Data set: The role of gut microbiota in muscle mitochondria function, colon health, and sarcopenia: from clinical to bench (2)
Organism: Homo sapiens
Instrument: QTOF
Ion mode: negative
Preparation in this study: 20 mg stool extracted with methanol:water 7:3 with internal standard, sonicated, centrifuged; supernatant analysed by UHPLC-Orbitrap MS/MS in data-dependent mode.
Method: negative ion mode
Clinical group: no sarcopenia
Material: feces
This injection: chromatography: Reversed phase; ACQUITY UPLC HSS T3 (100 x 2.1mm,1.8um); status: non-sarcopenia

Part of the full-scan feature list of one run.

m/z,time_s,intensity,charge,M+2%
257.819,783,4.0e2,-,-
393.892,783,2.9e2,-,-
113.989,784,2.8e2,-,-
145.862,784,3.2e2,-,-
955.968,784,3.0e2,-,-
245.863,785,5.2e2,-,-
226.824,787,2.8e2,-,-
172.881,790,4.0e2,-,-
178.963,791,3.8e2,-,-
167.908,792,3.3e2,-,-
255.821,793,4.4e2,-,-
223.822,793,3.9e2,-,-
185.877,794,3.5e2,-,-
326.753,795,3.5e2,-,-
157.863,795,3.4e2,-,-
207.967,795,2.9e2,-,-
200.945,797,3.4e2,-,-
328.751,798,3.1e2,-,-
180.831,798,3.1e2,-,-
195.906,799,3.1e2,-,-
203.858,802,4.2e2,-,-
223.822,802,3.7e2,-,-
59.015,803,3.5e2,-,-
208.930,804,3.9e2,-,-
150.938,805,3.0e2,-,-
116.909,805,2.6e2,-,-
87.926,807,3.9e2,-,-
209.948,807,3.7e2,-,-
227.930,807,3.7e2,-,-
146.938,807,3.3e2,-,-
168.913,807,2.9e2,-,-
195.770,808,4.3e2,-,-
192.934,808,3.0e2,-,-
204.863,808,3.3e2,-,-
119.947,809,3.8e2,-,-
149.917,810,3.7e2,-,-
183.878,811,3.0e2,-,-
139.873,811,2.7e2,-,-
221.825,813,6.1e2,-,-
59.015,813,3.7e2,-,-
